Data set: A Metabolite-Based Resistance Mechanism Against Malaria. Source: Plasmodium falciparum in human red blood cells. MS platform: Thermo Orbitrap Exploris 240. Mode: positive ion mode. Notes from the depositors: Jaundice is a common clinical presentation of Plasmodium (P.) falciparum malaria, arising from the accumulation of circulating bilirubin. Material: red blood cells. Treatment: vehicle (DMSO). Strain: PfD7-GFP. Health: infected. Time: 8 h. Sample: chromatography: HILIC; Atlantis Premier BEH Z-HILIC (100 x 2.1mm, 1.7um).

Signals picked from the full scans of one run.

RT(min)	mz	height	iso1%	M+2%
14.16	839.2228	8.0e4	131	-
14.17	799.7880	9.0e4	-	-
14.17	839.1095	8.2e4	-	-
14.19	319.1608	3.6e5	-	-
14.19	721.3827	1.8e5	-	-
14.19	842.6663	1.1e5	-	-
14.19	798.7363	7.7e4	-	-
14.19	840.7762	7.2e4	-	-
14.19	885.5764	6.8e4	-	-
14.21	888.2910	1.5e5	-	-
14.21	838.9968	1.4e5	-	-
14.21	839.2762	9.9e4	-	-
14.21	844.6632	9.6e4	97	-
14.24	798.5264	1.7e5	-	-
14.24	799.0524	1.1e5	-	-
14.24	802.5756	9.8e4	-	-
14.24	838.2753	8.1e4	-	-
14.24	793.9980	7.9e4	-	-
14.24	760.1996	7.5e4	-	-
14.24	842.9983	7.5e4	-	-
14.25	795.3675	1.3e5	-	-
14.25	799.6856	1.1e5	-	-
14.25	723.1927	1.1e5	-	-
14.25	802.3150	9.5e4	-	-
14.25	759.1507	9.5e4	-	-
14.25	840.8313	8.4e4	-	-
14.25	796.5801	8.0e4	-	-
14.27	756.3498	1.6e5	-	-
14.27	262.1394	1.5e5	-	-
14.27	892.3519	1.4e5	-	-
14.27	723.2881	1.3e5	-	-
14.27	798.5795	9.9e4	-	-
14.27	896.7607	9.4e4	-	-
14.27	805.6359	8.4e4	-	-
14.28	204.1339	3.0e5	-	-
14.28	839.4978	1.2e5	-	-
14.28	441.1103	1.0e5	-	-
14.30	688.5930	8.9e4	-	-
14.31	892.1166	2.6e5	-	-
14.31	888.1155	2.1e5	-	-
14.31	838.1637	1.9e5	-	-
14.31	756.4994	1.4e5	-	-
14.31	840.0554	1.2e5	-	-
14.31	846.5524	1.1e5	-	-
14.31	887.4078	1.1e5	-	-
14.31	893.9967	1.0e5	-	-
14.31	797.7906	1.0e5	-	-
14.31	805.6885	1.0e5	-	-
14.31	887.5839	9.9e4	-	-
14.31	896.3492	9.7e4	-	-
14.31	755.1992	7.6e4	-	-
14.33	896.6453	2.1e5	-	-
14.33	838.0513	2.1e5	-	-
14.33	794.8928	1.7e5	-	-
14.33	779.7000	1.6e5	-	-
14.33	843.1660	1.5e5	-	-
14.33	837.2204	1.3e5	-	-
14.33	754.9988	1.3e5	-	-
14.33	850.6691	9.0e4	-	-
14.33	895.4080	9.0e4	-	-
14.33	887.9400	7.8e4	-	-
14.33	794.2080	7.7e4	-	-
14.34	74.0972	2.1e5	-	-
14.34	798.3690	1.7e5	-	-
14.34	844.3290	1.6e5	-	-
14.34	846.9979	1.2e5	-	-
14.34	798.3151	1.2e5	-	-
14.34	886.5252	1.2e5	-	-
14.36	893.4118	2.6e5	-	-
14.36	893.5889	1.5e5	-	-
14.36	797.5801	1.5e5	-	-
14.36	888.4106	1.5e5	-	-
14.36	894.3497	1.3e5	-	-
14.36	794.1547	1.2e5	-	-
14.36	887.8789	8.5e4	-	-
14.36	887.0559	7.4e4	-	-
14.36	802.3667	7.2e4	-	-
14.37	857.6700	2.2e5	-	-
14.37	480.2609	2.0e5	45	-
14.37	889.9391	1.8e5	-	-
14.37	758.4001	1.7e5	-	-
14.37	798.0002	1.6e5	-	-
14.37	887.2316	1.5e5	-	-
14.37	885.8541	1.1e5	-	-
14.37	796.6840	1.1e5	-	-
14.37	838.3872	1.1e5	-	-
14.37	893.9351	9.6e4	-	-
14.37	887.2908	9.5e4	-	-
14.37	842.9431	9.0e4	-	-
14.37	765.4537	9.0e4	-	-
14.37	855.8361	9.0e4	-	-
14.39	889.9989	2.1e5	-	-
14.39	891.7054	1.8e5	-	-
14.39	799.9972	1.6e5	-	-
14.39	798.2105	1.6e5	-	-
14.39	797.8946	1.4e5	-	-
14.39	885.6335	1.4e5	-	-
14.39	799.8406	1.2e5	-	-
14.39	887.4685	1.2e5	-	-
14.39	758.2005	1.1e5	-	-
14.39	800.2088	1.1e5	-	-
14.39	779.6088	1.1e5	-	-
14.39	840.8880	1.1e5	-	-
14.41	687.0815	2.8e5	26	-
14.41	842.6098	2.5e5	-	-
14.41	894.1129	1.9e5	-	-
14.41	842.6660	1.8e5	-	-
14.41	838.6089	1.8e5	136	-
14.41	846.7202	1.7e5	-	-
14.41	756.4009	1.2e5	-	-
14.41	758.2503	1.2e5	-	-
14.41	892.4698	1.2e5	-	-
14.41	887.1743	1.2e5	-	-
14.41	850.1669	1.2e5	-	-
14.41	886.4673	1.2e5	-	-
14.41	794.0519	1.1e5	-	-
14.41	261.0367	1.1e5	-	-
14.41	756.4510	9.9e4	-	-
14.41	886.2332	6.9e4	-	-
14.42	889.4689	1.8e5	-	-
14.42	805.5821	1.5e5	-	-
14.42	894.0546	1.4e5	-	-
14.42	850.4481	1.4e5	-	-
14.42	839.8325	1.2e5	-	-
14.42	844.2735	1.2e5	-	-
14.42	843.0535	1.0e5	-	-
14.42	793.3139	1.0e5	-	-
14.42	894.4057	9.7e4	-	-
14.42	844.1630	8.5e4	-	-
14.42	843.2231	8.4e4	-	-
14.42	73.9004	7.7e4	-	-
14.42	714.8092	7.1e4	-	-
14.42	278.0632	7.0e4	-	-
14.44	759.4018	3.6e5	-	-
14.44	721.2399	3.5e5	-	-
14.44	234.1446	2.3e5	-	-
14.44	797.7379	1.6e5	-	-
14.44	857.1674	1.5e5	87	-
14.44	839.0533	1.5e5	-	-
14.44	837.8841	1.4e5	-	-
14.44	846.8887	1.4e5	-	-
14.44	893.7017	9.2e4	-	-
14.44	793.0533	7.9e4	-	-
14.44	837.1623	7.2e4	-	-
14.45	723.2396	1.7e5	-	-
14.45	842.8348	1.4e5	-	-
14.45	801.4196	1.0e5	-	-
14.45	858.2265	9.9e4	-	-
14.45	225.0156	7.8e4	-	-
14.47	718.0111	2.0e5	-	-
14.47	893.9962	1.6e5	-	-
14.47	855.5580	7.1e4	110	-
14.48	889.5873	2.1e5	-	-
14.48	889.5273	1.6e5	-	-
14.48	839.3351	1.4e5	-	-
14.48	590.8139	1.3e5	69	-
14.48	802.4200	1.2e5	-	-
14.48	124.0391	1.0e5	-	-
14.48	805.4236	8.6e4	-	-
14.50	888.2332	1.8e5	-	-
14.50	840.7223	1.5e5	-	-
14.50	331.1471	1.4e5	-	-
14.50	887.5857	1.2e5	-	-
14.50	802.2086	9.5e4	-	-
14.51	850.3361	1.8e5	-	-
14.51	844.2175	1.7e5	-	-
14.51	798.7373	1.5e5	-	-
14.51	798.7884	1.2e5	-	-
14.51	888.7040	1.2e5	-	-
14.51	799.9990	1.1e5	-	-
14.51	796.0004	1.0e5	-	-
14.51	758.3001	9.2e4	-	-
14.51	799.8930	9.1e4	-	-
14.53	889.7044	3.2e5	-	-
14.53	839.1666	2.0e5	-	-
14.53	796.4735	1.5e5	-	-
14.53	887.9379	1.3e5	-	-
14.53	797.5802	1.3e5	-	-
14.53	892.5278	8.9e4	-	-
14.53	128.0704	7.2e4	-	-
14.53	93.5007	6.9e4	-	-
14.54	896.4684	2.1e5	-	-
14.54	798.9460	2.0e5	-	-
14.54	759.2009	1.7e5	75	-
14.54	896.4087	1.6e5	-	-
14.54	846.9413	1.3e5	84	-
14.54	723.1448	1.2e5	-	-
14.54	882.5204	1.2e5	-	-
14.54	889.1162	1.2e5	-	-
14.54	888.5879	1.1e5	-	-
14.54	756.6508	9.8e4	-	-
14.54	855.7798	9.0e4	-	-
14.54	836.9972	7.6e4	131	-
14.56	797.5271	3.3e5	-	-
14.56	838.7765	3.1e5	-	-
14.56	842.0555	2.1e5	131	-
14.56	890.1166	1.8e5	-	-
14.56	756.5500	1.6e5	-	-
14.56	800.1552	1.5e5	-	-
14.56	757.7022	1.5e5	-	-
14.56	887.1733	1.4e5	-	-
14.56	893.8199	1.3e5	-	-
14.57	798.4205	2.3e5	-	-
14.57	794.7368	2.1e5	-	-
14.57	837.9415	2.1e5	108	-
14.57	892.2924	1.9e5	-	-
14.57	891.5865	1.7e5	-	-
14.57	896.5841	1.4e5	-	-
14.57	842.8877	1.1e5	-	-
14.57	896.7594	8.7e4	-	-
14.57	847.0512	8.1e4	-	-
14.57	98.9679	7.6e4	-	-
14.59	890.4115	3.4e5	-	-
14.59	893.1161	3.3e5	-	-
14.59	723.3357	1.7e5	-	-
14.59	894.5250	1.5e5	-	-
14.59	893.5870	1.3e5	-	-
14.59	846.6081	1.3e5	80	-
14.59	794.9459	1.2e5	-	-
14.59	756.4010	1.0e5	-	-
14.59	843.1639	9.4e4	-	-
14.59	757.7513	9.3e4	-	-
14.60	723.4308	2.2e5	-	-
14.60	837.2203	2.2e5	-	-
14.60	793.9972	2.0e5	-	-
14.60	756.4501	1.9e5	-	-
14.60	759.6518	1.9e5	-	-
14.60	887.4082	1.8e5	-	-
14.60	800.1027	1.8e5	-	-
14.60	796.5265	1.5e5	-	-
14.60	800.2612	1.3e5	-	-
14.60	758.6510	1.2e5	-	-
14.60	885.4067	1.2e5	-	-
14.60	795.5782	1.1e5	-	-
14.60	896.3498	1.1e5	-	-
14.60	837.4385	9.5e4	-	-
14.60	857.7694	8.0e4	-	-
14.60	805.7396	7.4e4	-	-
14.60	166.0860	6.9e4	-	-
14.62	843.8896	4.0e5	-	-
14.62	891.3539	1.4e5	-	-
14.62	838.4996	9.6e4	-	-
14.62	779.8827	8.9e4	-	-
14.62	98.9745	7.8e4	-	-
14.63	850.2806	2.8e5	-	-
14.63	721.3355	2.4e5	-	-
14.63	885.6307	2.3e5	-	-
14.63	794.0502	2.0e5	-	-
14.63	797.7900	2.0e5	-	-
14.63	885.5796	1.7e5	-	-
14.63	758.2011	1.5e5	73	-
14.63	886.4659	1.3e5	-	-
14.63	794.8942	1.2e5	-	-
14.63	882.4092	1.2e5	-	-
14.63	688.5477	8.1e4	-	-
14.65	794.1556	1.9e5	-	-
14.65	234.1809	1.6e5	-	-
14.65	837.2738	1.6e5	-	-
14.65	756.4999	1.2e5	-	-
14.65	688.8205	1.0e5	-	-
14.65	795.0002	8.2e4	-	-
14.65	688.3655	7.3e4	-	-
14.67	893.7601	1.8e5	-	-
14.68	74.0972	1.8e5	-	-
14.68	234.1445	1.8e5	-	-
14.68	850.4474	1.7e5	-	-
14.68	796.1047	1.7e5	-	-
14.68	839.9433	1.5e5	-	-
14.68	795.0536	1.3e5	-	-
14.68	754.2999	1.0e5	-	-
14.68	894.7021	8.8e4	-	-
14.68	890.2338	8.4e4	-	-
14.70	798.6318	1.4e5	-	-
14.70	894.4668	1.1e5	-	-
14.70	894.3483	1.1e5	-	-
14.70	794.2080	1.1e5	-	-
14.70	847.1643	7.2e4	-	-
14.71	759.3516	5.1e5	-	-
14.71	799.5278	2.9e5	-	-
14.71	794.7886	2.5e5	-	-
14.71	798.5794	1.3e5	-	-
14.71	805.5292	1.2e5	-	-
14.71	858.2820	1.2e5	-	-
14.71	882.2982	9.9e4	-	-
14.71	795.3129	8.8e4	-	-
14.71	250.1774	7.6e4	-	-
14.73	756.3499	2.3e5	-	-
14.73	837.3863	1.9e5	-	-
14.73	342.1390	1.8e5	-	-
14.73	891.4117	1.5e5	-	-
14.73	802.5247	1.3e5	-	-
14.73	758.5009	1.2e5	80	-
14.73	888.4090	1.2e5	-	-
14.73	795.5259	1.1e5	-	-
14.73	802.1573	1.0e5	-	-
14.73	886.0575	9.9e4	-	-
14.73	886.3471	9.6e4	-	-
14.73	765.5044	7.5e4	-	-
14.73	896.7631	7.0e4	-	-
14.74	840.6112	3.6e5	-	-
14.74	843.0001	1.6e5	-	-
14.74	850.3372	1.6e5	-	-
14.74	844.1626	1.2e5	-	-
14.74	723.4795	1.0e5	-	-
14.74	804.5785	9.0e4	-	-
14.74	837.5513	8.9e4	-	-
14.74	757.7517	7.0e4	-	-
14.76	759.3014	3.6e5	-	-
14.76	794.1028	1.8e5	-	-
14.76	793.9461	1.7e5	-	-
14.76	794.4197	1.1e5	-	-
14.76	758.6002	1.0e5	-	-
14.76	882.6875	9.6e4	-	-
14.76	236.1678	7.2e4	-	-
14.76	144.9819	6.9e4	-	-
14.77	759.6019	2.4e5	-	-
14.77	798.4738	2.3e5	-	-
14.77	795.4220	1.5e5	-	-
14.77	802.2616	1.2e5	-	-
14.77	798.8410	9.7e4	-	-
14.77	846.5506	9.3e4	-	-
14.77	471.3283	8.3e4	-	-
14.77	157.1333	7.1e4	-	-
14.79	427.0946	4.8e5	-	-
14.79	431.1017	2.6e5	-	-
14.79	839.4993	1.9e5	-	-
14.79	797.6338	1.7e5	-	-
14.79	688.5928	1.7e5	-	-
14.79	436.7448	1.3e5	-	-
14.79	846.3287	9.3e4	-	-
14.79	449.0766	9.2e4	-	-
14.79	762.1971	7.2e4	-	-
14.80	891.5276	1.7e5	-	-
14.80	779.7912	1.2e5	-	-
14.80	793.2069	1.1e5	-	-
14.80	793.1566	1.0e5	-	-
14.80	802.4197	9.8e4	-	-
14.80	562.3034	7.6e4	-	-
14.82	800.3143	1.6e5	-	-
14.82	799.7877	8.4e4	-	-
14.83	840.7779	1.9e5	-	-
14.83	759.1006	1.7e5	-	-
14.83	887.8809	1.5e5	-	-
14.83	798.5265	1.4e5	-	-
14.83	892.7033	1.0e5	-	-
14.83	760.3986	1.0e5	-	-
14.83	845.6068	1.0e5	-	-
14.85	838.0534	2.0e5	-	-
14.85	758.2013	1.6e5	-	-
14.85	798.9465	1.5e5	-	-
14.85	843.0555	1.5e5	-	-
14.85	892.5296	1.1e5	-	-
14.85	795.9468	9.9e4	-	-
14.85	894.9960	9.6e4	-	-
14.85	887.0552	8.6e4	-	-
14.86	757.6025	5.3e5	-	-
14.86	882.4658	2.1e5	-	-
14.86	841.9988	2.0e5	-	-
14.86	839.5547	1.9e5	-	-
14.86	887.2900	1.5e5	-	-
14.86	839.3319	1.3e5	120	-
14.86	793.8408	1.1e5	-	-
14.86	843.1096	1.1e5	-	-
14.86	799.8410	9.7e4	-	-
14.86	793.7867	8.3e4	-	-
14.88	842.2786	2.7e5	-	-
14.88	799.8921	1.6e5	-	-
14.88	839.3879	1.5e5	-	-
14.88	795.1037	1.3e5	-	-
14.88	839.8314	1.3e5	-	-
14.88	882.5765	1.2e5	-	-
14.88	804.7355	1.1e5	-	-
14.88	755.1486	8.9e4	-	-
14.88	848.7740	7.3e4	-	-
14.90	892.7621	2.1e5	-	-
14.90	799.6849	1.5e5	-	-
14.90	723.3357	1.4e5	-	-
14.90	839.2768	1.4e5	-	-
14.90	838.3867	1.3e5	-	-
14.90	765.4543	1.2e5	-	-
14.90	838.5530	9.3e4	-	-
14.91	843.4993	4.2e5	-	-
14.91	798.1059	2.3e5	-	-
14.91	799.7371	1.8e5	-	-
14.91	885.4651	1.5e5	-	-
14.91	721.5735	1.5e5	-	-
14.91	837.7755	1.2e5	-	-
14.91	779.8815	1.2e5	-	-
14.91	688.5482	1.0e5	-	-
14.93	892.1752	2.8e5	-	-
14.93	757.7515	2.0e5	-	-
14.93	805.4761	2.0e5	-	-
14.93	838.2189	1.6e5	-	-
14.93	858.3377	1.6e5	-	-
14.93	813.1633	1.5e5	-	-
14.93	798.5786	1.4e5	-	-
14.93	758.4508	1.3e5	-	-
14.94	795.5245	1.2e5	-	-
14.94	794.4714	9.0e4	-	-
14.96	721.3360	3.8e5	-	-
